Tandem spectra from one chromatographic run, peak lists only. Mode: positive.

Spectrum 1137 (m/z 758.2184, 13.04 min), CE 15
147.0656 25
148.0663 5
149.0435 8
207.0327 17
208.0334 4
221.0811 12
221.0876 15
223.0847 5
265.0189 5
266.9979 10
267.9987 4
281.0506 100
282.0508 30
283.0472 13
326.9648 23
327.9612 4
327.9738 3
341.0172 38
342.0130 9
342.0228 5
343.0137 7
355.0676 12
355.0744 5
356.0682 4
400.9862 4
415.0312 8
415.0404 4
416.0307 4
429.0856 12
430.0836 6
503.1035 7
503.1125 6
504.1121 6
505.1059 4
758.2100 6
758.2288 5

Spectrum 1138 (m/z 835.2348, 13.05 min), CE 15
147.0660 25
207.0323 37
208.0358 14
221.0856 56
222.0849 15
266.9980 40
268.9999 34
281.0504 100
281.1098 14
282.0454 26
282.0539 18
283.0501 50
342.0238 14
355.0648 40
355.0725 38
356.0629 26
356.0726 29
357.0712 40
358.0674 30
359.0650 20
402.9867 15
546.3389 18
648.9119 15
728.7337 22
794.6612 14
799.5580 15
807.3796 14
808.0239 25
814.4960 15
816.9921 19
821.4028 17
824.4247 14
827.0559 23
833.4669 15
835.2225 48
835.2450 15

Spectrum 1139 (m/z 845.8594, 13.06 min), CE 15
111.0902 36
120.0798 57
129.1026 43
136.0768 40
172.1095 35
181.0969 44
196.0572 38
344.1331 36
347.9851 43
351.1625 38
454.2726 43
492.7170 61
539.2571 38
613.3605 50
638.6113 46
707.5526 35
734.1939 40
743.0704 73
754.0252 34
754.1385 46
779.3455 41
787.9527 43
797.6747 41
801.4254 35
802.0334 41
802.2052 39
802.6766 74
803.2978 47
806.9789 47
812.2457 36
812.9624 64
817.3787 36
827.0312 39
828.3680 35
841.4331 49
845.8698 100

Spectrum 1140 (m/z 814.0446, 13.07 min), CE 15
120.0805 59
129.1029 72
166.0963 35
244.1329 35
270.1894 38
313.1502 44
403.1949 49
471.2680 40
481.0351 35
481.9930 48
574.3289 58
612.6763 37
644.3505 38
676.3591 38
686.5773 41
686.7650 48
686.9763 58
694.3494 64
703.5901 54
720.3826 37
720.8085 38
721.6893 48
752.0085 37
755.0513 35
763.6904 37
765.0942 62
767.8072 37
770.3822 100
773.3900 48
778.1433 48
779.9238 61
791.9108 44
797.1869 46
805.7378 40
807.4597 47
812.4058 45

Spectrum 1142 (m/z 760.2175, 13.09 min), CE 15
120.0807 8
129.1048 9
147.0655 28
163.1333 12
165.2103 8
207.0298 11
209.0281 9
216.9548 8
221.0878 13
221.1628 17
222.0890 12
223.0830 10
266.9978 12
268.0040 15
281.0509 100
282.0515 82
283.0453 12
283.0512 27
326.9680 24
327.9661 8
329.1331 9
341.0112 11
341.0214 16
342.0157 18
343.0068 13
343.0150 12
355.0703 11
357.0668 9
415.0347 11
416.0352 12
417.0377 14
430.0807 10
430.0957 9
431.0863 9
578.5810 9
643.4215 9

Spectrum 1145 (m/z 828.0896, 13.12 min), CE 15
110.0712 56
120.0800 100
129.0999 60
136.0750 93
201.1266 93
221.0824 48
281.0496 67
355.0718 94
428.2455 58
538.7801 56
557.9677 78
584.2659 66
647.6862 51
678.3499 47
706.5997 92
739.2029 61
749.3509 51
750.2068 55
762.1061 58
766.7407 51
772.6803 53
777.3721 56
780.1854 68
782.3715 62
782.9651 48
788.0308 93
790.7145 87
793.6125 64
800.6152 58
803.1756 48
806.4003 67
809.9079 71
811.5006 81
813.8182 55
819.6402 70
820.0880 78

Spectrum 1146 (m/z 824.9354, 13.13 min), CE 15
110.0720 44
188.7730 83
283.2619 29
314.1574 33
433.1238 32
473.4786 32
629.3313 32
645.8367 29
653.9709 38
655.3917 39
677.1020 72
697.5107 100
714.6848 30
728.8941 29
734.8553 41
748.6833 29
749.0842 47
762.7208 36
772.6286 31
775.1818 31
776.8011 40
779.1094 47
786.1413 45
789.2288 39
791.3353 30
802.6509 39
803.2455 64
805.2473 34
811.0807 42
819.3941 32
820.6901 36
821.5093 37
822.8896 37
823.0573 32
823.4095 39
824.9456 32

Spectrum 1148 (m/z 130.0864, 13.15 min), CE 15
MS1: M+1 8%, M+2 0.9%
102.8946 12
103.0788 27
103.8518 10
106.1422 9
106.8764 18
106.9089 73
107.0279 12
107.8509 17
108.0746 9
108.8990 36
112.1130 17
113.9166 100
115.0641 12
115.9864 28
116.0814 17
120.0907 39
124.0146 16
127.0445 16
127.9507 13
130.0881 19

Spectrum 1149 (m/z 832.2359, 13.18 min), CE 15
103.0533 3
120.0833 5
147.0654 18
149.0436 4
207.0319 20
208.0351 4
221.0834 50
222.0851 16
223.0840 5
251.1471 4
265.0226 4
267.0008 28
267.9987 8
281.0484 57
281.0548 26
282.0515 19
283.0497 9
326.9668 18
327.9666 4
341.0172 26
342.0184 10
355.0690 100
356.0688 38
357.0653 21
358.0691 4
400.9796 7
415.0283 7
415.0382 21
429.0871 6
503.1062 11
525.1503 3
744.8769 3
763.1324 4
775.1940 4
815.0284 3
832.2325 7

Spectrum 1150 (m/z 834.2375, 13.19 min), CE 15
147.0652 38
149.0601 9
197.1290 10
207.0340 28
208.0342 10
221.0812 44
221.0865 22
222.0862 23
266.9975 55
267.9944 17
268.9987 15
281.0494 99
282.0520 47
283.0488 50
324.9865 10
326.9673 11
341.0152 28
341.0222 25
342.0252 9
355.0691 100
356.0696 92
357.0654 59
357.0751 30
358.0682 9
402.9788 9
432.0871 9
695.1104 9
721.6978 13
734.8298 9
734.9225 9
767.4238 9
821.4151 14
830.0787 11
832.1052 11
832.7290 16
834.2325 20

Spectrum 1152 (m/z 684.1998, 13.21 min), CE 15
147.0652 24
207.0333 45
208.0292 5
221.0854 56
222.0861 13
223.0604 10
266.9986 46
267.9952 14
268.0015 6
268.9975 6
281.0509 18
282.0504 14
324.9860 9
341.0094 22
341.0187 100
342.0163 39
342.0237 10
343.0042 5
343.0150 12
355.0648 26
355.0709 22
356.0646 11
356.0745 5
357.0649 12
400.9869 6
401.9867 10
408.1949 6
429.0881 67
430.0795 10
430.0909 14
431.0840 10
451.2194 5
516.6239 7
581.6940 5
654.7459 7
684.2015 19

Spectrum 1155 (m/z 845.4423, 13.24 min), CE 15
120.0813 66
344.1499 38
475.2265 31
552.7790 31
584.2651 45
645.6960 46
698.6082 57
732.6990 36
742.1276 35
742.6779 33
751.8939 32
779.0834 36
779.6247 72
782.5378 66
783.5468 38
790.6925 64
794.6490 35
796.1691 45
803.1651 32
804.6337 100
806.9911 86
809.5574 31
811.8848 46
813.2559 33
815.5948 37
816.7974 58
818.1979 59
819.5564 46
823.4405 36
830.7228 51
834.0604 70
836.1949 53
839.6816 44
840.7465 31
841.4700 35
845.4323 48

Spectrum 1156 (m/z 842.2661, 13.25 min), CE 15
120.0830 55
122.0585 42
129.1014 43
136.0742 48
302.1480 53
339.7068 38
528.0241 44
577.2625 37
582.2778 41
615.7590 38
656.3200 50
659.2914 47
665.3293 46
675.6719 44
686.7701 46
695.5331 74
715.0272 50
715.8348 38
715.9237 42
738.7092 54
739.1437 67
747.8599 66
764.7279 39
770.8781 41
779.1400 52
784.0831 39
796.9170 63
797.4113 46
806.7503 51
807.1219 46
820.1759 42
823.2578 50
826.6403 49
832.3985 39
838.2137 56
842.2744 100

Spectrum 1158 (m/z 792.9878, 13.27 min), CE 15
113.0732 47
155.0397 40
163.0869 49
223.1426 44
240.0983 47
353.1781 40
465.7908 44
481.2050 45
519.6107 41
549.2736 53
585.8015 39
624.7332 49
642.8013 52
648.3177 43
676.3591 43
690.8331 52
698.1092 65
726.8832 55
728.2061 47
730.3523 41
738.9533 43
751.1863 45
753.3865 63
756.7947 76
771.3287 61
773.6117 100
777.6422 43
778.9863 54
779.9763 59
789.0312 40
789.5775 63
789.7874 70
789.9776 57
790.0187 51
790.4018 70
790.9323 54

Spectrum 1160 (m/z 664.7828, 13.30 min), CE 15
103.8724 7
114.9774 6
116.0886 6
122.8676 7
128.8383 5
147.0916 100
148.0934 8
162.9706 6
204.0723 8
230.0753 7
243.0091 7
265.1843 5
287.3372 7
310.1486 10
317.3564 5
359.0997 20
402.7249 8
425.7408 7
427.9088 5
439.1989 5
456.7225 13
457.2183 8
488.3412 7
495.2658 7
496.2682 5
513.0891 5
551.3311 5
566.7875 6
607.2687 5
608.3979 7
616.9616 5
635.7703 40
636.2518 6
636.2720 11
636.7769 10
657.4636 7

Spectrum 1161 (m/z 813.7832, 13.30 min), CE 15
115.0871 35
120.0826 31
129.1027 100
136.0774 34
185.0928 34
236.8834 82
339.7582 42
452.9964 26
500.7894 52
510.2680 28
564.4278 43
647.3262 32
686.5872 41
691.3599 27
718.6405 27
726.3909 52
729.3602 27
743.6067 35
758.9485 72
762.9934 39
764.7851 52
765.2287 39
769.2290 43
780.8206 37
787.8584 31
788.6696 28
789.4001 34
796.3909 27
798.4175 29
800.8961 27
800.9536 33
802.6484 31
806.6498 39
809.6818 33
809.8246 33
811.1727 33

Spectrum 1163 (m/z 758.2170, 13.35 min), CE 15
129.1039 4
147.0656 24
148.0679 4
149.0449 8
207.0323 21
221.0842 23
222.0857 9
266.9991 10
281.0503 100
282.0528 21
283.0495 11
299.0621 3
324.9820 5
324.9914 3
326.9647 21
341.0168 40
342.0162 15
343.0121 8
344.0146 4
355.0685 14
356.0654 3
356.0725 4
400.9821 6
415.0363 13
416.0334 3
429.0850 13
430.0875 6
503.1055 13
758.2072 5
758.2220 5

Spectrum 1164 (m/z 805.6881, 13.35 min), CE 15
110.0705 84
120.0820 77
139.0981 53
141.1029 57
159.0745 61
223.0213 50
292.3033 60
380.2237 52
422.7363 61
456.7290 46
555.8362 61
585.7316 50
624.3359 64
662.2434 67
668.6525 64
697.9917 65
706.8307 47
730.4468 100
734.6794 59
749.0232 53
753.8927 51
753.9603 78
754.0565 66
755.1172 61
757.1108 50
761.4002 58
778.3737 79
783.9394 63
786.3453 51
786.6278 63
788.4055 47
796.8842 64
797.3782 52
797.5471 47
802.7288 65
803.4475 51

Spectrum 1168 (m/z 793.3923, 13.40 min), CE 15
110.0724 11
129.1045 8
169.1005 7
169.1351 12
221.1240 7
226.1141 8
245.0764 8
346.3138 23
358.1738 6
401.1868 9
448.0287 8
548.2960 8
592.3029 12
595.5705 7
611.3221 9
621.4486 7
638.7693 7
656.0389 10
678.3373 8
685.3828 9
687.1843 6
712.3824 14
724.3973 6
729.3545 7
744.9653 9
765.6276 6
768.2969 8
774.9595 8
776.1741 8
789.9000 7
790.3817 18
790.4044 12
793.3974 100

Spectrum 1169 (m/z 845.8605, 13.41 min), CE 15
110.0714 67
112.0877 31
349.9512 28
536.4829 36
620.8369 29
655.1187 46
660.3157 30
690.8708 31
713.1234 28
726.0263 50
736.4029 29
744.5963 31
758.4374 28
759.9547 50
761.8757 48
767.9455 30
772.7376 48
788.5669 28
789.7992 35
793.1118 37
794.5541 52
796.1934 45
798.0931 35
800.1763 31
802.9378 69
803.0535 53
803.1959 49
819.5975 37
824.5212 32
829.8556 48
831.3674 45
833.5945 39
834.2722 51
837.5780 42
842.1068 59
845.8652 100

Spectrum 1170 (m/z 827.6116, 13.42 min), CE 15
129.1036 55
159.0797 36
185.0919 91
380.2028 35
562.4493 56
563.7580 38
614.1438 41
661.1314 52
669.2131 45
686.2510 39
707.3781 35
711.3268 35
738.1319 41
749.1203 46
749.9783 43
751.1328 73
752.6644 41
762.3656 40
769.3673 45
773.8890 54
779.4093 39
781.1443 48
782.6367 45
799.5386 46
805.4628 35
806.8114 41
807.1086 45
808.8989 36
822.4243 41
823.6719 62
824.2114 37
824.7827 48
824.9205 37
825.0877 49
825.4105 100
825.9693 35

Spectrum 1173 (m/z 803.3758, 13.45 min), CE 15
125.0703 39
224.2163 100
258.1162 35
312.6733 40
321.9621 33
329.9167 30
375.1990 32
574.7917 51
581.9296 37
589.0201 37
603.2766 37
627.8217 52
638.0592 29
640.7592 39
666.3583 49
667.5551 32
670.3760 34
696.3212 40
716.0236 32
728.9328 29
738.9946 34
739.6066 63
749.5033 68
754.8291 62
755.1556 35
758.4332 30
762.0217 31
765.4825 63
772.3854 28
774.7488 30
789.0235 50
792.3781 49
797.6435 35
797.6871 40
798.7473 77
801.8001 34

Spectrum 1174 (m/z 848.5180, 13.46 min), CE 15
129.1037 76
243.9463 100
311.2955 45
521.2546 42
553.0147 51
620.4594 72
734.9941 51
745.7131 43
747.2716 61
760.8591 99
770.1456 46
772.8348 50
777.8066 83
778.6846 89
787.3905 52
790.7806 62
793.4028 73
793.9674 43
802.1279 42
806.4133 51
806.7886 52
807.7009 49
813.3216 83
813.3621 45
814.4877 93
825.4017 85
825.4189 45
827.6516 55
827.9066 42
829.2687 52
836.9638 55
837.3979 45
841.8616 48
843.0344 47
845.0469 57
846.9207 59

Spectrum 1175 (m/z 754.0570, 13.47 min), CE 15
141.1003 33
147.0649 31
201.1251 42
207.0294 30
245.1244 33
278.9188 41
281.0496 100
294.9462 33
386.7250 30
390.1988 36
421.9406 73
467.7827 33
475.2122 34
538.8105 33
555.2903 33
601.2676 42
616.3124 30
628.8763 67
648.2830 36
662.3741 39
686.0475 54
692.0690 30
696.1006 32
701.5115 67
717.7875 44
718.0660 57
721.5233 52
721.7968 39
724.6245 81
739.6249 44
741.0482 34
746.0704 66
748.0629 31
748.7169 36
749.3409 43
754.0657 43

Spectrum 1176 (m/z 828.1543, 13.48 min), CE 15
110.0706 34
120.0818 38
129.1036 100
145.0486 21
226.1239 22
240.1345 19
489.7719 23
602.9678 21
661.3922 21
683.8871 20
707.3839 20
736.7363 23
746.5352 38
760.8395 22
765.0813 34
767.6246 19
769.7452 24
773.6463 24
787.9821 21
789.5044 28
789.8342 38
792.1965 19
798.0634 38
805.4026 28
806.0614 20
808.1498 24
809.3810 21
810.9123 26
814.1095 20
818.4417 19
820.7829 23
824.9221 20
825.3981 21
825.4106 29

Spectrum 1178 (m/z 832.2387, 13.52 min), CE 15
109.1029 7
110.0709 7
120.0818 7
131.8981 7
147.0673 20
147.1287 6
207.0326 18
221.0840 55
222.0880 8
266.9988 37
267.1956 7
267.9996 9
281.0506 63
282.0493 21
326.9634 12
326.9705 7
341.0178 19
342.0154 11
342.0239 7
355.0698 100
356.0716 22
357.0648 7
357.0716 6
400.9849 10
415.0376 8
429.0853 11
684.6437 6
800.2548 9
804.8449 8
807.6666 22
807.8521 9
808.2151 6
816.6926 6
817.0246 22
830.4994 7
832.2416 18

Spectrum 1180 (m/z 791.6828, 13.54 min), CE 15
110.0700 79
129.1034 47
225.1222 41
322.0474 48
360.2373 53
483.2404 65
493.7673 42
505.8534 48
573.3035 43
580.6915 100
582.6730 53
602.5466 58
606.6523 43
630.0117 45
633.3199 50
637.1188 46
669.7410 49
703.3549 75
727.0193 46
729.3521 51
738.9518 47
741.1421 51
742.2448 43
742.7049 52
750.6923 46
765.2418 48
765.3885 53
772.5815 66
773.9720 54
775.4338 43
779.1266 43
782.1866 49
787.4143 61
789.9162 92
789.9374 59
790.1803 92

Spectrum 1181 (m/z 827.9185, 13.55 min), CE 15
120.0784 22
120.0835 23
129.1033 20
131.0806 21
136.0605 18
187.0770 21
320.0338 41
539.2527 21
543.0828 28
602.6626 22
623.2519 21
638.2918 19
644.3467 21
646.7540 22
663.6630 19
718.5917 20
720.2827 21
744.7936 22
751.7050 21
763.6058 24
764.6536 24
771.3961 24
773.3689 25
787.3731 31
798.0182 35
799.3862 38
805.9178 48
806.0792 26
807.4077 23
813.0482 21
819.9476 25
820.0699 19
824.4378 32
824.8995 25
825.3981 20
827.9224 100

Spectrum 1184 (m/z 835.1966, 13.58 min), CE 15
106.9418 33
119.0674 28
121.0480 33
128.0361 26
129.1013 28
134.8530 25
147.0654 39
150.0459 24
151.0439 26
192.8290 26
207.0348 23
221.0844 80
222.0802 25
260.7534 28
266.9973 37
281.0500 100
283.0488 35
299.7878 30
333.0855 37
355.0677 85
356.0746 45
357.0664 54
357.0752 30
358.0648 25
358.0716 27
516.1969 42
604.5410 27
698.7922 44
762.6677 35
765.7064 32
782.6418 25
810.1860 35
810.3749 43
812.4064 36
816.0443 27
828.7609 23

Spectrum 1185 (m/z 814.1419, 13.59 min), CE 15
110.0704 59
120.0811 64
129.1006 69
136.0789 71
187.1120 60
197.1292 62
278.1211 59
538.3531 48
596.2380 48
635.3435 75
656.5405 48
671.3500 57
689.8350 56
729.4905 48
739.9044 54
744.3674 54
756.3165 88
759.1149 74
762.0221 100
764.3950 53
768.6350 52
772.3348 56
773.2264 53
777.7864 48
790.1132 52
797.3989 61
801.4011 70
802.1018 50
802.9075 70
803.0912 52
806.6414 57
809.6443 68
811.8785 48
812.2650 58
812.4041 51
812.6317 54

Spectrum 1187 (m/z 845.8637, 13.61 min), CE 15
110.0710 64
120.0830 69
129.1026 60
195.0767 53
215.1396 60
503.5720 55
562.4446 48
588.8036 57
615.2983 47
618.2269 66
762.8763 88
762.9319 70
764.3347 94
764.8239 55
782.4464 53
794.7014 62
795.4313 60
798.9888 50
802.8248 55
803.0386 78
803.2969 49
820.8807 67
823.7145 70
825.6562 57
831.4536 49
832.0673 49
837.9215 57
840.5706 68
842.2100 51
842.4511 58
843.2327 47
843.3080 100
845.8741 51

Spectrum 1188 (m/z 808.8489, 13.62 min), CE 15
110.0715 52
120.0807 56
129.1033 90
136.0605 45
139.0865 46
186.1230 46
309.1874 50
470.2468 50
498.2200 47
575.2650 60
614.4645 79
634.7219 47
658.2791 56
662.2767 46
663.5507 87
740.1484 63
751.5366 61
752.0933 86
756.1210 64
772.3651 82
785.3896 49
785.8125 46
786.4374 79
795.9117 53
799.3061 100
799.6858 68
801.4904 90
803.3638 52
803.6371 61
803.8608 65
804.9086 61
805.9619 46
806.0490 56
806.5613 48
806.8923 56
808.8589 80

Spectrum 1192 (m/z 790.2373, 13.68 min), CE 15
110.0711 52
129.1019 85
130.0509 49
136.0613 53
136.0762 74
185.0561 56
375.7059 67
406.9640 77
458.7097 50
578.8074 60
586.6479 55
624.2875 66
634.9635 57
641.0651 56
646.7989 79
680.6340 56
696.1818 86
703.6487 52
707.3420 59
711.8675 66
713.6121 56
718.4250 52
721.3813 78
733.0376 71
744.7208 62
747.8952 89
751.1458 68
761.3653 100
762.6946 52
773.3518 67
776.9601 89
783.8604 57
785.6082 50
786.3882 93
787.9463 67
788.5461 71

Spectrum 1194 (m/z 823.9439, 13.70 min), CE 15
110.0732 47
120.0821 40
129.1024 39
130.0499 49
136.0757 49
141.0662 48
147.0759 27
235.1176 37
268.1278 30
281.1252 30
399.2325 32
566.1984 33
572.8184 32
615.1896 28
640.3125 31
646.3113 30
673.6410 28
678.0088 54
694.2770 35
705.7574 35
716.6458 32
719.9884 30
723.7194 31
739.5420 39
753.1131 28
757.8372 40
765.4785 40
779.6215 40
780.3541 31
785.8796 100
796.3907 49
809.2311 45
810.7957 28
811.4056 37
817.7181 41
822.4314 37

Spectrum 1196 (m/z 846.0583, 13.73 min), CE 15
103.8756 37
129.1024 57
136.9671 56
138.0430 39
138.0859 67
165.1654 34
296.1622 37
296.7276 34
352.1430 33
376.1712 43
506.9757 41
541.1700 34
554.6194 38
663.2340 42
685.1622 34
691.2111 63
706.6869 39
762.2029 33
795.1027 39
795.8760 41
797.1949 100
802.6762 34
802.9435 39
803.1923 33
807.8243 36
812.9396 44
814.2316 46
817.8361 47
828.6475 70
828.6791 36
830.1896 49
830.4274 39
835.4318 95
836.8864 40
841.7587 98
846.0580 44

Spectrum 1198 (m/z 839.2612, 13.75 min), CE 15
110.0718 100
129.1033 92
130.0497 29
201.1030 36
204.0240 32
209.1061 28
237.1360 25
254.1528 31
285.1105 25
598.8035 26
644.3448 27
677.1321 34
691.3804 25
695.3354 34
703.7581 37
752.0514 41
753.7336 51
754.5193 28
756.0219 38
764.5405 26
776.7222 31
779.3986 35
779.8918 34
780.8942 41
789.3722 25
789.4919 26
803.8075 25
807.9604 33
808.1295 25
810.1049 43
810.2159 43
821.3260 25
829.2853 29
833.8270 24
834.2458 36
837.4100 25

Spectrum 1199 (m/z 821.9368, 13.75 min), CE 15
110.0723 100
129.1038 69
130.0494 25
196.0595 42
235.1233 22
237.1291 36
283.0992 23
291.1725 26
346.2017 26
434.1646 22
502.7761 30
583.2697 26
610.3347 29
621.5811 45
655.9569 28
670.6365 29
684.9877 24
693.8664 31
695.0545 29
744.8405 34
760.4189 22
762.6538 29
765.9934 24
770.5714 37
778.8860 30
779.7010 39
780.1718 26
797.3441 22
804.5720 22
807.7429 23
807.8796 22
811.9598 41
812.2020 34
812.3869 38
814.4443 43
820.3994 71

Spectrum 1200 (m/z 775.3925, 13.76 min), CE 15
110.0713 100
115.0876 24
120.0801 33
129.1037 49
130.0503 37
215.1838 32
240.1293 31
273.1722 25
321.3311 44
468.1910 32
535.6093 28
553.8083 31
578.9540 33
598.8196 35
658.7645 51
666.3444 28
669.4313 44
687.5107 25
689.3248 46
690.3723 32
709.5820 36
715.0065 28
716.3575 27
720.1409 43
722.8844 26
726.3476 48
743.5377 56
745.7807 30
746.6317 29
761.0427 25
762.6186 30
763.6095 63
764.1906 32
767.3645 31
771.5226 29
773.2494 42

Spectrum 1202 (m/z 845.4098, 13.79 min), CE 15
110.0717 66
116.9308 42
125.9573 46
129.1040 73
130.0498 55
187.1387 36
209.7961 33
249.7772 32
295.1901 29
335.7554 36
340.1877 36
447.3440 30
517.2622 34
728.2609 32
738.4698 79
761.0203 31
765.7485 80
767.7253 100
769.9966 48
775.8089 31
779.3768 30
799.6026 86
803.2950 34
803.3325 34
806.0824 40
807.2583 36
809.7361 37
812.0220 40
814.2894 98
826.7042 34
828.1124 54
831.8611 39
834.7887 58
836.9026 47
837.2004 39
841.3539 38

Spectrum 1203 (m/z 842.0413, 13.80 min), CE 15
110.0720 100
129.1026 85
143.1195 26
307.7678 30
556.2644 36
562.5560 30
582.7488 28
626.8068 28
667.8304 29
709.1953 29
713.0284 26
721.0709 28
740.4488 31
766.3800 53
767.4614 61
768.4667 26
771.1932 29
795.7719 25
800.9935 36
803.2779 39
803.3140 41
816.1564 35
816.2414 28
817.1019 31
819.2591 33
823.0900 26
825.9115 36
826.1103 29
828.9558 33
832.5143 46
833.4375 42
833.7702 58
833.8140 29
835.2166 72
835.8284 39
836.4924 54

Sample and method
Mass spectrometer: Waters SYNAPT G2-S
